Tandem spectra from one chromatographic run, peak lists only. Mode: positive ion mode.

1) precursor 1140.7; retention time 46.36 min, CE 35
Mz <- c(879.5, 1010.6, 1054.6, 1081.7, 1082.7, 1083.7, 1084.8, 1111.6, 1121.7, 1122.7, 1123.7, 1124.8)
rel <- c(2.1, 5.2, 2.6, 100.0, 57.7, 25.2, 4.2, 3.5, 41.3, 22.5, 8.2, 3.4)

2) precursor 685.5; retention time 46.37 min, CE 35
Mz <- c(299.7, 317.4, 571.5, 572.4, 573.5, 574.6)
rel <- c(2.3, 10.2, 20.7, 34.0, 100.0, 2.0)

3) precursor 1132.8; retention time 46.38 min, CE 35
Mz <- c(665.3, 1043.4, 1101.5, 1102.6)
rel <- c(3.2, 2.7, 100.0, 2.2)

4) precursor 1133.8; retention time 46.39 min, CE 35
Mz <- c(1043.3, 1044.5, 1101.5, 1102.5)
rel <- c(4.2, 2.6, 100.0, 39.4)

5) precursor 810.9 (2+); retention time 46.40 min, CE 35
Mz <- c(308.3, 665.9, 666.6, 680.1, 681.0, 722.6, 723.6, 727.9, 736.4, 737.2, 738.0, 788.1, 788.9, 793.1, 794.2, 994.7, 1065.6, 1066.6, 1164.6, 1165.6, 1221.7, 1222.8)
rel <- c(6.3, 21.1, 12.4, 100.0, 24.5, 24.3, 6.3, 17.7, 95.4, 78.1, 6.8, 24.2, 5.5, 14.1, 7.3, 6.4, 12.6, 6.1, 28.1, 18.6, 9.8, 7.5)

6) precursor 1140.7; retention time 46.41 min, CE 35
Mz <- c(914.6, 1010.7, 1011.8, 1081.7, 1082.7, 1083.6, 1084.6, 1111.6, 1121.7, 1122.8, 1123.8, 1124.8)
rel <- c(2.2, 3.9, 3.2, 100.0, 65.4, 25.0, 7.8, 2.6, 41.5, 21.0, 7.2, 2.5)

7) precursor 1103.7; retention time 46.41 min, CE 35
Mz <- c(339.3, 485.5, 486.4, 504.3, 536.3, 607.4, 632.3, 647.4, 648.3, 665.4, 666.4, 667.4, 834.5, 891.6, 892.4, 893.4, 1043.6, 1044.5, 1045.6, 1083.8, 1084.7, 1085.7)
rel <- c(7.8, 9.3, 14.4, 5.3, 5.2, 13.3, 6.4, 19.1, 8.2, 100.0, 38.7, 14.2, 5.2, 4.6, 15.0, 8.8, 36.5, 18.0, 6.4, 23.0, 14.7, 5.7)

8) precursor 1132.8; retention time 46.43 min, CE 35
Mz <- c(665.4, 1043.5, 1083.6, 1101.5, 1102.5)
rel <- c(2.3, 4.0, 2.5, 100.0, 2.8)

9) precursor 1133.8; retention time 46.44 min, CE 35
Mz <- c(665.3, 1044.3, 1083.7, 1101.5, 1102.5)
rel <- c(2.4, 3.3, 2.1, 100.0, 49.1)

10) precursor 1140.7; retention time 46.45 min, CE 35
Mz <- c(1010.6, 1011.7, 1012.7, 1053.8, 1054.7, 1081.1, 1081.7, 1082.7, 1083.6, 1084.7, 1121.7, 1122.7, 1123.8, 1124.8)
rel <- c(6.0, 3.1, 2.3, 2.6, 2.8, 2.9, 100.0, 60.4, 26.4, 5.9, 34.5, 24.2, 7.8, 3.6)

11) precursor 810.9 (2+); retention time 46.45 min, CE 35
Mz <- c(308.3, 666.1, 680.1, 681.1, 722.7, 723.3, 728.2, 736.4, 737.1, 738.0, 788.0, 789.0, 792.9, 793.8, 994.6, 1065.5, 1066.6, 1164.6, 1165.7, 1166.7, 1221.8, 1222.7)
rel <- c(6.9, 20.0, 100.0, 15.2, 23.5, 5.5, 12.6, 93.7, 77.0, 6.9, 26.3, 9.4, 7.5, 12.9, 5.2, 11.8, 10.7, 35.8, 16.6, 5.7, 11.4, 11.5)

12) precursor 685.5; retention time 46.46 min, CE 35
Mz <- c(313.3, 317.3, 362.9, 378.9, 571.7, 572.7, 573.6, 574.7, 666.7, 667.5)
rel <- c(3.3, 10.6, 3.1, 2.9, 25.4, 72.2, 100.0, 5.3, 7.5, 4.3)

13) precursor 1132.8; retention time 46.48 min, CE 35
Mz <- c(665.4, 1043.3, 1101.5)
rel <- c(3.2, 3.7, 100.0)

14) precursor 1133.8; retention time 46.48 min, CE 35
Mz <- c(1101.5, 1102.5)
rel <- c(100.0, 46.0)

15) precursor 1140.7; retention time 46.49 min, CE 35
Mz <- c(879.5, 1010.6, 1011.7, 1053.7, 1054.8, 1081.7, 1082.7, 1083.7, 1084.8, 1111.8, 1121.8, 1122.7, 1123.7, 1124.7)
rel <- c(2.4, 4.3, 2.7, 3.0, 3.5, 100.0, 53.2, 21.1, 5.4, 2.8, 34.7, 19.7, 8.8, 3.4)

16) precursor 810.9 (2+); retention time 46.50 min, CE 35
Mz <- c(666.1, 666.8, 680.1, 681.1, 722.6, 723.7, 727.7, 728.6, 736.7, 737.6, 780.2, 788.2, 793.5, 794.3, 994.6, 1065.7, 1066.7, 1164.6, 1165.7, 1181.7, 1221.7, 1222.7)
rel <- c(11.2, 7.9, 64.8, 10.7, 14.6, 3.5, 3.8, 4.5, 100.0, 19.1, 3.4, 19.3, 10.8, 3.7, 5.5, 9.8, 5.0, 21.2, 8.2, 3.1, 9.6, 6.3)

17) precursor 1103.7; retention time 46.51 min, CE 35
Mz <- c(339.3, 485.5, 486.4, 504.4, 514.5, 607.4, 632.4, 647.4, 648.4, 665.4, 666.4, 667.5, 745.4, 859.4, 892.4, 893.6, 1043.5, 1044.5, 1045.6, 1083.7, 1084.7, 1085.7)
rel <- c(5.8, 14.1, 11.8, 3.7, 3.7, 11.1, 6.1, 16.5, 7.5, 100.0, 33.9, 8.2, 5.9, 5.0, 11.6, 7.1, 32.0, 16.7, 5.6, 25.6, 9.1, 5.8)

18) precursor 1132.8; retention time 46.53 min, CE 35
Mz <- c(1043.6, 1101.5, 1102.6)
rel <- c(3.4, 100.0, 2.5)

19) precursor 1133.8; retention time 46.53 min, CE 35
Mz <- c(1043.5, 1044.6, 1101.5, 1102.6)
rel <- c(2.8, 2.5, 100.0, 45.8)

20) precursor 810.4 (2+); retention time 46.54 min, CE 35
Mz <- c(456.4, 666.1, 667.2, 679.8, 680.6, 681.5, 722.7, 723.5, 727.7, 736.7, 737.6, 788.2, 793.7, 994.7, 1065.6, 1066.7, 1164.6, 1165.6, 1166.8, 1221.7, 1222.6, 1223.6)
rel <- c(3.0, 17.0, 3.7, 36.7, 29.6, 4.6, 15.3, 3.4, 6.1, 100.0, 22.4, 14.8, 12.1, 4.6, 9.0, 4.1, 21.6, 10.9, 4.0, 8.8, 7.6, 4.4)

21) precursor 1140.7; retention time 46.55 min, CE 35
Mz <- c(1010.8, 1011.8, 1053.6, 1081.7, 1082.7, 1083.7, 1084.8, 1111.8, 1112.8, 1121.7, 1122.8, 1123.7, 1124.8)
rel <- c(4.8, 3.5, 2.9, 100.0, 54.9, 19.0, 6.5, 2.2, 2.2, 32.9, 22.9, 10.2, 2.4)

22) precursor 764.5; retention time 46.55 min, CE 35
Mz <- c(307.3, 377.7, 475.6, 479.3, 493.4, 515.5, 567.5, 568.6, 575.6, 585.5, 586.5, 651.5, 653.6, 729.2)
rel <- c(3.9, 2.1, 3.5, 2.6, 2.3, 4.1, 12.3, 2.0, 2.3, 100.0, 4.1, 9.7, 5.9, 5.8)

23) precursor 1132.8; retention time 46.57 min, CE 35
Mz <- c(1043.5, 1101.5)
rel <- c(6.0, 100.0)

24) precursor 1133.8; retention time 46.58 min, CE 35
Mz <- c(1043.5, 1101.5, 1102.6)
rel <- c(2.7, 100.0, 46.8)

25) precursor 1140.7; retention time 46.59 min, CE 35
Mz <- c(879.5, 1010.7, 1053.7, 1054.8, 1081.6, 1082.7, 1083.7, 1084.8, 1111.7, 1121.7, 1122.7, 1123.7, 1124.6)
rel <- c(2.1, 3.8, 4.1, 3.5, 100.0, 58.6, 19.4, 5.7, 2.9, 37.7, 25.3, 8.3, 2.0)

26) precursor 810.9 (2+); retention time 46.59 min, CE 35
Mz <- c(308.2, 666.1, 667.0, 679.9, 680.6, 722.7, 723.4, 727.7, 736.7, 737.6, 787.9, 788.6, 793.2, 793.8, 994.5, 1065.6, 1066.7, 1164.6, 1165.6, 1166.7, 1221.7, 1222.7)
rel <- c(5.4, 21.6, 4.0, 41.1, 47.9, 21.4, 4.6, 8.4, 100.0, 25.6, 7.1, 10.9, 4.1, 9.3, 7.7, 14.6, 6.9, 23.4, 15.1, 4.5, 9.7, 5.9)

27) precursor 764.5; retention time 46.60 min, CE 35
Mz <- c(307.5, 333.3, 335.5, 337.5, 373.4, 475.5, 493.4, 501.5, 543.4, 567.6, 575.5, 585.4, 651.4, 653.6, 729.3, 746.5)
rel <- c(4.3, 2.8, 4.6, 3.6, 2.1, 3.6, 4.9, 2.1, 2.6, 14.7, 3.2, 100.0, 8.1, 6.5, 3.6, 3.6)

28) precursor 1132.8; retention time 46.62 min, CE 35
Mz <- c(665.4, 1043.5, 1083.7, 1101.5)
rel <- c(2.7, 5.5, 2.2, 100.0)

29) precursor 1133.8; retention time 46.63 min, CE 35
Mz <- c(665.3, 1044.4, 1101.5, 1102.6)
rel <- c(2.8, 3.1, 100.0, 43.9)

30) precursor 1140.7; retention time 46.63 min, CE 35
Mz <- c(879.8, 1010.6, 1011.7, 1053.7, 1054.8, 1081.7, 1082.7, 1083.7, 1084.7, 1111.6, 1121.7, 1122.7, 1123.8, 1124.7)
rel <- c(2.3, 4.6, 4.4, 3.1, 2.9, 100.0, 55.1, 21.4, 9.3, 2.7, 45.4, 23.4, 8.4, 2.4)

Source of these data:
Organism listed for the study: Solanum melongena
Mass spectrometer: LTQ-FT (Thermo Fisher Scientific)
This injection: organism: Solanum melongena; cultivar: Senryounigou; tissue: peel of fruit
Project: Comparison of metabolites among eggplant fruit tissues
